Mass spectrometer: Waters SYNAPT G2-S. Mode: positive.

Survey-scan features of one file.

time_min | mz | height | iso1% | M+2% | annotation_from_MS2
13.51 | 482.3218 | 1.7e5 | 24 | - |
13.51 | 464.3115 | 8.2e4 | 23 | - |
13.51 | 525.4097 | 1.5e4 | - | - |
13.51 | 525.4314 | 9.1e3 | - | - |
13.60 | 546.3502 | 2.2e6 | 26 | 4 | C26H54NNaO7P+
13.60 | 562.3242 | 4.6e5 | 25 | 9 |
13.60 | 487.2773 | 2.4e5 | 23 | 4 |
13.60 | 503.2514 | 1.8e4 | 21 | - |
13.60 | 337.2729 | 1.3e4 | - | - |
13.66 | 550.3842 | 3.9e5 | 27 | 7 | LPC 20:1, C28H56NO7P [M+H]+
13.66 | 572.3659 | 1.1e5 | 29 | - |
13.66 | 650.4360 | 2.5e4 | - | - |
13.66 | 588.3406 | 2.3e4 | - | - |
13.66 | 513.2924 | 1.4e4 | - | - |
13.74 | 806.5660 | 6.4e6 | 52 | 15 | C46H80NO8P [M+H]+
13.74 | 828.5481 | 6.2e6 | 51 | 15 | C46H80NO8P [M+Na]+
13.74 | 780.5480 | 1.8e6 | 43 | - | C42H80NNaO8P+
13.74 | 844.5220 | 1.2e6 | 47 | 18 |
13.74 | 796.5210 | 3.0e5 | 42 | - |
13.74 | 769.4745 | 2.5e5 | 43 | 12 |
13.74 | 721.4745 | 5.8e4 | 40 | - |
13.74 | 518.3192 | 4.4e4 | - | - |
13.74 | 785.4480 | 4.3e4 | 41 | 20 |
13.74 | 645.4820 | 4.2e4 | 45 | - |
13.74 | 737.4471 | 1.2e4 | 53 | - |
13.74 | 747.4879 | 8.4e3 | 42 | - |
13.74 | 807.4505 | 8.3e3 | 80 | - |
13.74 | 480.3791 | 8.2e3 | 29 | - |
13.81 | 269.2258 | 2.6e5 | - | - |
13.81 | 287.2359 | 1.8e4 | - | - |
13.81 | 159.1168 | 8.2e3 | - | - |
13.89 | 832.5811 | 9.7e5 | 49 | - | PC 40:7, C48H82NO8P [M+H]+
13.95 | 313.2728 | 3.7e4 | - | - |
14.01 | 510.3892 | 3.1e4 | 32 | 7 |
14.01 | 791.5251 | 1.9e4 | - | - |
14.01 | 812.5034 | 1.7e4 | 49 | - |
14.10 | 538.3840 | 1.3e5 | 29 | 5 | LPC 19:0, C27H56NO7P [M+H]+
14.10 | 792.5494 | 6.5e4 | 47 | - |
14.10 | 344.2610 | 1.1e4 | - | - |
14.16 | 651.5308 | 2.1e4 | 43 | 11 |
14.16 | 678.4672 | 9.5e3 | - | - |
14.24 | 810.5962 | 2.6e5 | 44 | 14 | PC 38:4, C46H84NO8P [M+H]+
14.24 | 560.3661 | 9.3e4 | 28 | - |
14.24 | 814.5323 | 2.9e4 | 44 | 104 |
14.24 | 532.3709 | 2.4e4 | 32 | - |
14.24 | 576.3401 | 2.0e4 | - | - |
14.24 | 838.5162 | 1.3e4 | - | - |
14.24 | 700.4496 | 1.2e4 | 36 | - |
14.24 | 830.5017 | 1.1e4 | - | - |
14.24 | 501.2926 | 1.1e4 | - | - |
14.31 | 778.5324 | 3.3e5 | 44 | - |
14.31 | 804.5478 | 2.0e5 | 45 | - |
14.31 | 546.3504 | 9.3e4 | 25 | 9 |
14.31 | 848.5492 | 7.7e4 | 43 | - |
14.31 | 794.5058 | 5.8e4 | 76 | - |
14.31 | 577.3468 | 5.7e4 | - | - |
14.31 | 818.5633 | 3.0e4 | 46 | - |
14.31 | 794.5631 | 2.6e4 | - | - |
14.31 | 824.5451 | 2.3e4 | 35 | - |
14.31 | 828.6693 | 2.3e4 | - | - |
14.31 | 518.3192 | 2.2e4 | 27 | - |
14.31 | 796.5804 | 2.1e4 | 46 | 18 |
14.31 | 831.4945 | 1.7e4 | 74 | 10 |
14.31 | 747.4898 | 1.6e4 | - | - |
14.31 | 685.4317 | 1.6e4 | 53 | - |
14.31 | 799.5273 | 1.3e4 | 32 | - |
14.31 | 719.4585 | 1.3e4 | 29 | - |
14.31 | 726.4655 | 1.2e4 | - | - |
14.31 | 773.5051 | 1.1e4 | - | - |
14.31 | 754.5314 | 1.0e4 | - | - |
14.31 | 748.5225 | 1.0e4 | - | - |
14.31 | 487.2770 | 1.0e4 | - | - |
14.31 | 611.3622 | 9.3e3 | - | - |
14.31 | 311.1257 | 8.6e3 | - | - |
14.39 | 844.5785 | 1.3e4 | - | - |
14.39 | 834.5290 | 1.1e4 | 47 | - |
14.39 | 832.4953 | 1.0e4 | - | - |
14.45 | 681.2377 | 1.3e4 | 30 | - |
14.45 | 794.6032 | 8.7e3 | 54 | - |
14.51 | 766.5341 | 2.1e5 | 45 | - |
14.51 | 740.5193 | 1.6e5 | 41 | 11 | C41H75NO8P+
14.51 | 744.5506 | 1.4e5 | 42 | 11 | C41H78NO8P [M+H]+
14.51 | 599.5003 | 6.5e4 | 39 | 10 |
14.51 | 762.5012 | 6.1e4 | 43 | - |
14.51 | 788.5171 | 6.0e4 | 44 | - |
14.51 | 625.5159 | 5.5e4 | 46 | - |
14.51 | 782.5061 | 2.6e4 | 49 | 30 |
14.51 | 778.4751 | 2.2e4 | 45 | 25 |
14.51 | 849.5031 | 1.8e4 | - | - |
14.51 | 279.0926 | 1.2e4 | 23 | - |
14.51 | 810.4980 | 1.1e4 | - | - |
14.51 | 536.1629 | 9.0e3 | - | - |
14.60 | 770.5664 | 1.2e5 | 43 | 14 | C43H80NO8P [M+H]+
14.60 | 385.2723 | 2.4e4 | 27 | - |
14.60 | 808.5206 | 2.3e4 | 46 | - |
14.60 | 804.4918 | 2.0e4 | 47 | 32 |
14.60 | 816.5764 | 9.6e3 | 38 | 21 |
14.66 | 834.5967 | 2.8e5 | 46 | 13 | C48H85NO8P+
14.66 | 579.2668 | 2.9e4 | 29 | - |
14.66 | 539.2746 | 1.7e4 | 34 | - |
